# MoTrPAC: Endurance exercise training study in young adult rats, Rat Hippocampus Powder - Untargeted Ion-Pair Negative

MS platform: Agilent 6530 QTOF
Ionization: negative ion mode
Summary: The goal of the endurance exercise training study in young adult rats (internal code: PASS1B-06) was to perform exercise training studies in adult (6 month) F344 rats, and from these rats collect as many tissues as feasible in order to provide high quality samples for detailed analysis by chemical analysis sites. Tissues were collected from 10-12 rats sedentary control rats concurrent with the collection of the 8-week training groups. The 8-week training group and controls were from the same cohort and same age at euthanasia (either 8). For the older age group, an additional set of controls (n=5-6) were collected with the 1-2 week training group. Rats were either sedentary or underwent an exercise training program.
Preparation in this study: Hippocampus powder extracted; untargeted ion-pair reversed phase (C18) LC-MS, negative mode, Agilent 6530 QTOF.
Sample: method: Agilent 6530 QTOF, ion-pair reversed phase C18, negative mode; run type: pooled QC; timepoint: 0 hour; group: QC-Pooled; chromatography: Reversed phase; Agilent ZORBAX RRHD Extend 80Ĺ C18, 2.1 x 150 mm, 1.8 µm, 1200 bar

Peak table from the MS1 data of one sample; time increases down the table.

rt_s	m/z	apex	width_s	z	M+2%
463	845.074	1.4e3	7	-	-
463	381.009	1.4e3	18	-	-
463	494.199	1.3e3	8	-	-
463	837.042	1.3e3	6	-	-
463	601.013	1.2e3	10	-	-
463	498.983	1.2e3	7	-	-
463	859.029	1.1e3	9	-	-
464	303.034	3.6e3	9	-	-
464	563.062	3.4e3	8	-	-
464	438.994	2.9e3	11	-	-
464	889.041	2.0e3	8	1	-
464	418.093	1.9e3	6	-	-
464	678.124	1.8e3	6	-	-
464	527.015	1.8e3	13	-	-
464	533.005	1.2e3	7	-	-
464	496.195	1.2e3	11	-	-
464	346.296	1.2e3	50	-	-
464	611.144	1.0e3	26	-	-
465	541.034	3.4e3	7	-	-
465	520.997	2.9e3	8	-	-
465	445.009	2.5e3	10	-	-
465	867.056	2.3e3	8	-	-
465	603.002	2.2e3	13	-	-
465	609.020	1.9e3	8	-	-
465	464.082	1.8e3	7	-	-
465	704.997	1.2e3	8	-	-
465	639.002	1.2e3	6	-	-
465	584.993	1.2e3	9	-	-
465	793.029	1.1e3	11	-	-
465	640.966	1.1e3	10	-	-
466	363.008	2.9e3	10	-	-
466	505.001	2.3e3	16	-	-
466	358.948	2.1e3	8	-	-
466	823.047	1.6e3	5	-	-
466	563.011	1.5e3	10	-	-
466	801.063	1.3e3	7	-	-
466	234.044	1.3e3	6	-	-
466	686.974	1.0e3	12	-	-
466	1105.060	1.0e3	6	-	-
469	982.023	1.7e3	8	-	-
469	467.054	1.1e3	8	-	-
470	865.069	1.3e3	8	-	-
471	82.955	2.2e3	5	-	-
471	887.050	1.1e3	8	-	-
472	627.068	3.2e3	7	1	-
472	471.040	2.9e3	5	-	-
472	706.995	1.8e3	9	-	-
472	423.964	1.6e3	8	-	-
472	486.968	1.2e3	5	-	-
472	567.973	1.1e3	6	-	-
472	442.987	1.1e3	6	-	-
472	438.973	1.1e3	6	-	-
472	713.007	1.0e3	4	-	-
472	967.023	9.9e2	6	-	-
473	691.028	3.7e3	7	-	-
473	429.988	2.8e3	8	-	-
473	553.047	2.8e3	8	-	-
473	1009.049	2.3e3	6	-	-
473	405.031	2.1e3	7	-	-
473	769.991	2.1e3	7	-	-
473	767.021	2.1e3	6	-	-
473	1031.033	1.9e3	6	-	-
473	1037.042	1.8e3	7	1	-
473	1113.041	1.8e3	7	-	-
473	509.017	1.7e3	8	-	-
473	524.980	1.6e3	10	-	-
473	907.092	1.5e3	5	-	-
473	482.998	1.5e3	5	-	-
473	1036.043	1.4e3	7	-	-
473	838.998	1.3e3	8	-	-
473	1049.024	1.3e3	7	-	-
473	575.032	1.2e3	9	-	-
473	547.024	1.1e3	7	-	-
473	505.978	1.0e3	5	-	-
474	762.118	4.0e3	6	1	-
474	1100.042	2.6e3	6	1	-
474	789.003	2.5e3	7	-	-
474	427.014	2.2e3	8	-	-
474	503.001	1.9e3	7	-	-
474	748.006	1.9e3	6	-	-
474	685.016	1.7e3	7	-	-
474	1108.137	1.5e3	6	1	-
474	556.016	1.4e3	5	-	-
474	776.003	1.3e3	5	-	-
474	511.992	1.1e3	8	-	-
474	1135.024	1.1e3	12	-	-
474	481.017	1.1e3	9	-	-
474	690.015	1.1e3	7	-	-
474	690.063	1.1e3	7	-	-
474	768.975	1.1e3	9	-	-
474	1115.007	1.0e3	13	-	-
474	1091.052	1.0e3	7	-	-
475	1086.154	2.3e3	5	1	-
475	492.984	2.1e3	6	-	-
475	1116.004	1.3e3	8	-	-
475	1185.022	1.1e3	5	-	-
476	1053.000	1.5e3	6	-	-
478	1032.031	3.3e3	5	-	-
478	1010.053	1.9e3	6	-	-
478	1063.015	1.7e3	6	-	-
478	709.022	1.6e3	5	-	-
478	1094.028	1.3e3	14	-	-
479	1071.051	3.5e3	4	-	-
479	1019.050	3.2e3	3	-	-
479	1057.044	2.3e3	4	-	-
479	1041.035	2.3e3	4	-	-
479	1178.012	1.2e3	8	-	-
480	1065.043	3.6e3	6	-	-
480	1087.022	1.7e3	9	-	-
480	992.041	1.3e3	5	-	-
480	724.118	1.0e3	6	-	-
481	1043.061	4.2e3	6	1	-
481	754.009	3.0e3	5	-	-
481	446.934	2.6e3	6	-	-
481	1139.022	2.4e3	8	-	-
481	1076.564	2.2e3	5	2	-
481	444.984	2.1e3	4	-	-
481	61.985	2.1e3	6	-	-
481	739.126	1.9e3	5	-	-
481	1124.015	1.9e3	9	-	-
481	376.093	1.7e3	5	-	-
481	1129.001	1.2e3	11	-	-
481	410.007	1.2e3	8	-	-
481	468.979	1.1e3	6	-	-
481	541.983	1.1e3	6	-	-
482	817.000	4.1e3	6	1	-
482	1091.575	3.5e3	5	2	-
482	906.570	2.6e3	4	2	-
482	1065.576	2.5e3	5	-	-
482	461.945	2.3e3	6	-	-
482	903.057	2.3e3	4	-	-
482	899.071	2.3e3	7	2	-
482	833.009	2.2e3	6	-	-
482	1091.092	2.1e3	7	-	-
482	917.563	2.1e3	5	-	-
482	832.964	1.5e3	7	-	-
482	866.990	1.5e3	6	-	-
482	1106.053	1.5e3	4	-	-
482	853.989	1.3e3	5	-	-
482	1193.029	1.2e3	5	-	-
482	891.560	1.0e3	5	-	-
483	1073.581	4.2e3	5	-	-
483	769.019	3.8e3	5	1	-
483	384.006	3.0e3	6	-	-
483	1084.069	3.0e3	7	2	-
483	910.060	2.9e3	5	-	-
483	431.989	2.5e3	6	-	-
483	1119.044	2.5e3	6	-	-
483	921.548	2.1e3	4	-	-
483	1099.573	1.9e3	4	-	-
483	825.995	1.7e3	5	-	-
483	1148.023	1.6e3	5	1	-
483	466.003	1.4e3	6	-	-
483	1113.556	1.2e3	4	-	-
483	791.000	1.0e3	5	-	-
485	845.066	1.5e3	7	-	-
486	811.040	2.0e3	5	-	-
486	1154.111	1.6e3	5	-	-
486	867.047	1.4e3	6	-	-
486	791.053	1.3e3	4	-	-
486	461.978	1.2e3	5	-	-
486	916.277	1.2e3	5	-	-
486	825.033	1.1e3	5	-	-
487	833.065	2.7e3	6	-	-
487	917.049	1.5e3	8	-	-
487	911.027	1.3e3	6	-	-
488	902.036	1.7e3	5	-	-
488	581.108	1.5e3	7	-	-
488	839.036	9.8e2	4	-	-
489	566.096	1.2e3	6	-	-
490	218.050	1.9e3	7	-	-
493	505.000	1.1e3	20	-	-
496	576.186	1.1e3	6	-	-
498	463.011	1.3e3	17	-	-
499	958.323	1.0e3	10	1	-
500	134.048	2.5e3	6	1	-
500	356.103	1.7e3	7	-	-
501	130.944	1.7e3	17	-	-
503	658.260	1.5e3	10	1	-
506	957.971	3.7e3	3	-	-
506	1062.019	2.0e3	4	-	-
506	545.013	9.8e2	16	-	-
506	996.007	9.8e2	6	-	-
509	1169.123	4.3e3	3	-	-
509	263.023	1.1e3	7	-	-
510	1074.158	3.5e3	4	-	-
510	666.101	3.1e3	10	-	-
510	319.037	2.9e3	10	-	-
510	461.997	2.7e3	12	-	-
510	896.618	2.4e3	11	2	-
510	797.102	2.3e3	13	-	-
510	1098.103	2.0e3	11	-	-
510	518.061	2.0e3	8	-	-
510	749.039	1.7e3	11	-	-
510	64.748	1.6e3	6	-	-
510	1099.158	1.6e3	6	-	-
510	668.112	1.5e3	7	-	-
510	1087.150	1.4e3	13	-	-
510	1035.144	1.1e3	12	-	-
510	751.036	1.1e3	6	-	-
